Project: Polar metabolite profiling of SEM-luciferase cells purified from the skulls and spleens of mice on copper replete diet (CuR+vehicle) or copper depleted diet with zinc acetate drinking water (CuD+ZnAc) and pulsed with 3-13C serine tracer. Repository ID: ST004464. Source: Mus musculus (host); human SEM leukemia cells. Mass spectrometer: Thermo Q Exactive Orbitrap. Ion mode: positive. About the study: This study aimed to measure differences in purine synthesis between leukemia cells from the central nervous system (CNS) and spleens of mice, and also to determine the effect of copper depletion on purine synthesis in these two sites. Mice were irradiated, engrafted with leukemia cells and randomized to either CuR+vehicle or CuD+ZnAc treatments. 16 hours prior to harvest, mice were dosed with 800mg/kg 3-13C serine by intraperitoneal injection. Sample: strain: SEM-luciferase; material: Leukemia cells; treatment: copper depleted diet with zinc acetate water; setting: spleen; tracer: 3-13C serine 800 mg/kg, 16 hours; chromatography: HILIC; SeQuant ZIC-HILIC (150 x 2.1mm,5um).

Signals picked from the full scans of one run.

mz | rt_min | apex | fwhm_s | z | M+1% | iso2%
238.085 | 3.67 | 1.3e5 | 70 | - | - | -
277.190 | 3.67 | 1.2e5 | 11 | - | - | -
745.560 | 3.67 | 1.1e5 | 11 | - | - | -
335.280 | 3.67 | 9.3e4 | 11 | - | - | -
238.175 | 3.67 | 9.3e4 | 20 | - | - | -
173.164 | 3.67 | 7.2e4 | 11 | - | - | -
403.210 | 3.67 | 7.2e4 | 9 | - | - | -
158.117 | 3.69 | 2.5e5 | 29 | - | - | -
210.132 | 3.69 | 1.3e5 | 17 | - | - | -
502.213 | 3.69 | 1.3e5 | 113 | - | - | -
170.153 | 3.69 | 1.1e5 | 16 | - | - | -
190.107 | 3.69 | 1.1e5 | 24 | - | - | -
96.080 | 3.69 | 8.9e4 | 13 | - | - | -
752.373 | 3.69 | 7.7e4 | 8 | - | - | -
90.658 | 3.69 | 7.6e4 | 20 | - | - | -
146.117 | 3.71 | 2.2e5 | 18 | - | - | -
114.072 | 3.71 | 1.2e5 | 22 | - | - | -
344.190 | 3.71 | 9.8e4 | 40 | - | - | -
123.116 | 3.71 | 9.6e4 | 16 | - | - | -
210.110 | 3.71 | 8.7e4 | 9 | - | - | -
433.305 | 3.71 | 8.3e4 | 11 | - | - | -
846.412 | 3.73 | 1.2e5 | 15 | - | - | -
214.142 | 3.73 | 9.0e4 | 29 | - | - | -
152.107 | 3.75 | 2.3e5 | 22 | - | - | -
91.054 | 3.75 | 7.8e4 | 20 | - | - | -
216.156 | 3.77 | 1.0e5 | 25 | - | - | -
182.080 | 3.77 | 9.6e4 | 20 | - | - | -
285.196 | 3.79 | 1.4e5 | 39 | - | - | -
178.117 | 3.79 | 1.2e5 | 24 | - | - | -
448.208 | 3.79 | 1.2e5 | 10 | - | - | -
299.246 | 3.79 | 1.0e5 | 17 | - | - | -
116.143 | 3.79 | 8.2e4 | 14 | - | - | -
171.102 | 3.80 | 1.4e5 | 14 | - | - | -
366.354 | 3.80 | 1.4e5 | 78 | - | - | -
152.047 | 3.80 | 9.4e4 | 26 | - | - | -
113.023 | 3.80 | 9.1e4 | 10 | - | - | -
452.369 | 3.80 | 8.0e4 | 14 | - | - | -
140.079 | 3.82 | 2.5e5 | 18 | - | - | -
158.089 | 3.82 | 2.2e5 | 28 | - | - | -
347.092 | 3.82 | 2.0e5 | 13 | - | - | -
289.062 | 3.82 | 1.7e5 | 13 | - | - | -
306.070 | 3.82 | 1.1e5 | 17 | - | - | -
174.106 | 3.82 | 1.1e5 | 21 | - | - | -
321.301 | 3.82 | 1.1e5 | 64 | - | - | -
180.174 | 3.82 | 1.0e5 | 22 | - | - | -
182.189 | 3.82 | 9.7e4 | 23 | - | - | -
230.243 | 3.82 | 9.2e4 | 7 | - | - | -
282.106 | 3.82 | 8.8e4 | 21 | - | - | -
315.162 | 3.82 | 8.7e4 | 24 | - | - | -
104.106 | 3.82 | 8.7e4 | 10 | - | - | -
159.148 | 3.82 | 7.7e4 | 9 | - | - | -
118.082 | 3.82 | 7.1e4 | 7 | - | - | -
271.037 | 3.84 | 2.0e5 | 17 | - | - | -
413.754 | 3.84 | 1.6e5 | 18 | - | - | -
334.296 | 3.84 | 1.3e5 | 68 | - | - | -
315.040 | 3.84 | 1.3e5 | 31 | - | - | -
90.217 | 3.84 | 1.3e5 | 85 | - | - | -
188.127 | 3.84 | 1.2e5 | 121 | - | - | -
271.219 | 3.84 | 1.1e5 | 51 | - | - | -
572.052 | 3.84 | 1.0e5 | 14 | - | - | -
571.427 | 3.84 | 1.0e5 | 20 | - | - | -
227.172 | 3.84 | 9.5e4 | 44 | - | - | -
198.112 | 3.84 | 9.4e4 | 30 | - | - | -
272.178 | 3.84 | 9.1e4 | 45 | - | - | -
421.937 | 3.84 | 8.9e4 | 9 | - | - | -
228.155 | 3.84 | 8.4e4 | 10 | - | - | -
316.198 | 3.84 | 8.1e4 | 16 | - | - | -
751.378 | 3.84 | 7.5e4 | 18 | - | - | -
256.257 | 3.86 | 2.6e5 | 79 | - | - | -
90.108 | 3.86 | 2.5e5 | 79 | - | - | -
282.269 | 3.86 | 2.1e5 | 84 | - | - | -
90.106 | 3.86 | 1.9e5 | 91 | - | - | -
414.207 | 3.86 | 1.8e5 | 17 | - | - | -
103.500 | 3.86 | 1.8e5 | 85 | - | - | -
284.285 | 3.86 | 1.7e5 | 68 | - | - | -
537.157 | 3.86 | 1.5e5 | 40 | - | - | -
98.096 | 3.86 | 1.3e5 | 25 | - | - | -
217.137 | 3.86 | 1.1e5 | 25 | - | - | -
709.457 | 3.86 | 9.9e4 | 22 | - | - | -
123.099 | 3.86 | 8.4e4 | 8 | - | - | -
360.221 | 3.86 | 8.3e4 | 17 | - | - | -
183.137 | 3.86 | 7.0e4 | 23 | - | - | -
289.264 | 3.86 | 6.3e4 | 15 | - | - | -
310.298 | 3.88 | 2.9e5 | 76 | - | - | -
311.025 | 3.88 | 2.2e5 | 18 | - | - | -
796.510 | 3.88 | 1.6e5 | 46 | - | - | -
270.307 | 3.88 | 1.4e5 | 40 | - | - | -
735.539 | 3.88 | 1.3e5 | 9 | - | - | -
243.044 | 3.88 | 1.2e5 | 21 | - | - | -
123.116 | 3.88 | 1.1e5 | 10 | - | - | -
413.922 | 3.88 | 1.1e5 | 10 | - | - | -
753.487 | 3.88 | 1.1e5 | 37 | - | - | -
277.190 | 3.88 | 1.0e5 | 9 | - | - | -
679.397 | 3.88 | 9.5e4 | 35 | - | - | -
831.877 | 3.88 | 9.5e4 | 8 | - | - | -
492.955 | 3.90 | 1.3e5 | 41 | - | - | -
262.157 | 3.90 | 1.1e5 | 14 | - | - | -
137.065 | 3.90 | 1.0e5 | 21 | - | - | -
338.144 | 3.90 | 1.0e5 | 7 | - | - | -
403.211 | 3.90 | 7.8e4 | 13 | - | - | -
122.071 | 3.92 | 4.6e5 | 6 | - | - | -
97.076 | 3.92 | 3.2e5 | 14 | - | - | -
140.081 | 3.92 | 3.0e5 | 9 | - | - | -
127.086 | 3.92 | 2.3e5 | 20 | - | - | -
126.066 | 3.92 | 2.1e5 | 12 | - | - | -
110.071 | 3.92 | 1.8e5 | 8 | - | - | -
115.086 | 3.92 | 1.6e5 | 7 | - | - | -
165.113 | 3.92 | 1.5e5 | 37 | - | - | -
166.097 | 3.92 | 1.4e5 | 23 | - | - | -
176.105 | 3.92 | 1.2e5 | 8 | - | - | -
308.058 | 3.92 | 1.0e5 | 14 | - | - | -
812.580 | 3.92 | 9.8e4 | 46 | - | - | -
142.086 | 3.92 | 9.0e4 | 17 | - | - | -
145.097 | 3.92 | 8.5e4 | 8 | - | - | -
121.028 | 3.92 | 8.5e4 | 24 | - | - | -
354.210 | 3.92 | 8.2e4 | 13 | - | - | -
339.011 | 3.92 | 7.8e4 | 10 | - | - | -
121.039 | 3.92 | 7.3e4 | 7 | - | - | -
120.044 | 3.94 | 2.1e5 | 94 | - | - | -
199.116 | 3.94 | 1.6e5 | 20 | - | - | -
121.101 | 3.94 | 1.0e5 | 23 | - | - | -
196.096 | 3.94 | 8.9e4 | 10 | - | - | -
256.148 | 3.94 | 8.2e4 | 7 | - | - | -
247.160 | 3.96 | 1.1e5 | 29 | - | - | -
702.503 | 3.96 | 1.0e5 | 22 | - | - | -
433.305 | 3.96 | 9.4e4 | 23 | - | - | -
216.156 | 3.96 | 9.0e4 | 37 | - | - | -
144.138 | 3.96 | 8.1e4 | 15 | - | - | -
90.659 | 3.96 | 6.5e4 | 10 | - | - | -
379.953 | 3.98 | 3.1e5 | 61 | - | - | -
459.948 | 3.98 | 7.6e4 | 10 | - | - | -
814.943 | 4.00 | 1.9e5 | 37 | - | - | -
217.067 | 4.00 | 1.7e5 | 36 | - | - | -
350.141 | 4.00 | 1.6e5 | 20 | - | - | -
354.988 | 4.00 | 1.6e5 | 17 | - | - | -
128.034 | 4.00 | 1.0e5 | 12 | - | - | -
222.146 | 4.00 | 1.0e5 | 33 | - | - | -
224.161 | 4.00 | 8.9e4 | 15 | - | - | -
350.969 | 4.00 | 8.4e4 | 16 | - | - | -
280.091 | 4.00 | 7.6e4 | 12 | - | - | -
634.419 | 4.02 | 8.2e4 | 6 | - | - | -
116.143 | 4.03 | 7.3e4 | 14 | - | - | -
168.157 | 4.03 | 7.2e4 | 6 | - | - | -
201.086 | 4.07 | 1.3e5 | 31 | - | - | -
123.099 | 4.07 | 1.1e5 | 20 | - | - | -
770.572 | 4.07 | 9.7e4 | 7 | - | - | -
372.329 | 4.07 | 9.1e4 | 12 | - | - | -
230.243 | 4.07 | 8.1e4 | 14 | - | - | -
210.194 | 4.07 | 7.9e4 | 28 | - | - | -
476.278 | 4.07 | 5.8e4 | 12 | - | - | -
437.348 | 4.09 | 1.0e5 | 54 | - | - | -
334.993 | 4.11 | 7.3e4 | 9 | - | - | -
282.123 | 4.13 | 8.1e4 | 21 | - | - | -
212.210 | 4.13 | 7.7e4 | 13 | - | - | -
195.137 | 4.13 | 6.5e4 | 15 | - | - | -
414.021 | 4.15 | 4.2e5 | 48 | - | - | -
414.209 | 4.15 | 1.5e5 | 16 | - | - | -
328.162 | 4.15 | 8.8e4 | 6 | - | - | -
796.510 | 4.15 | 8.5e4 | 16 | - | - | -
171.076 | 4.15 | 7.6e4 | 5 | - | - | -
413.930 | 4.17 | 9.7e4 | 9 | - | - | -
210.110 | 4.17 | 9.4e4 | 39 | - | - | -
140.081 | 4.17 | 8.5e4 | 10 | - | - | -
205.069 | 4.17 | 8.1e4 | 12 | - | - | -
180.174 | 4.17 | 8.0e4 | 26 | - | - | -
137.082 | 4.17 | 6.6e4 | 10 | - | - | -
220.130 | 4.17 | 6.2e4 | 12 | - | - | -
95.060 | 4.19 | 9.8e4 | 31 | - | - | -
270.235 | 4.19 | 8.5e4 | 8 | - | - | -
200.127 | 4.19 | 7.1e4 | 16 | - | - | -
842.924 | 4.19 | 6.4e4 | 8 | - | - | -
396.958 | 4.21 | 2.4e5 | 60 | - | - | -
144.174 | 4.21 | 1.5e5 | 29 | - | - | -
376.240 | 4.21 | 1.2e5 | 25 | - | - | -
735.539 | 4.21 | 8.9e4 | 30 | - | - | -
301.077 | 4.21 | 7.5e4 | 9 | - | - | -
277.190 | 4.21 | 6.5e4 | 10 | - | - | -
354.211 | 4.21 | 6.3e4 | 10 | - | - | -
222.094 | 4.23 | 2.4e5 | 13 | - | - | -
282.106 | 4.23 | 5.8e4 | 7 | - | - | -
413.753 | 4.25 | 1.6e5 | 23 | - | - | -
414.204 | 4.25 | 1.2e5 | 24 | - | - | -
415.950 | 4.25 | 8.7e4 | 16 | - | - | -
190.107 | 4.25 | 8.2e4 | 10 | - | - | -
116.143 | 4.25 | 8.2e4 | 13 | - | - | -
104.107 | 4.25 | 8.1e4 | 13 | - | - | -
703.541 | 4.25 | 8.1e4 | 20 | - | - | -
103.039 | 4.25 | 7.4e4 | 29 | - | - | -
142.062 | 4.27 | 1.7e5 | 14 | - | - | -
144.101 | 4.27 | 1.6e5 | 20 | - | - | -
115.086 | 4.27 | 1.1e5 | 21 | - | - | -
439.357 | 4.27 | 7.1e4 | 5 | - | - | -
413.759 | 4.28 | 1.7e5 | 40 | - | - | -
196.005 | 4.28 | 9.7e4 | 12 | - | - | -
121.039 | 4.28 | 6.7e4 | 15 | - | - | -
140.070 | 4.28 | 5.6e4 | 8 | - | - | -
139.111 | 4.28 | 5.4e4 | 8 | - | - | -
144.065 | 4.30 | 2.0e5 | 41 | - | - | -
747.575 | 4.30 | 8.9e4 | 25 | - | - | -
290.231 | 4.32 | 9.5e4 | 49 | - | - | -
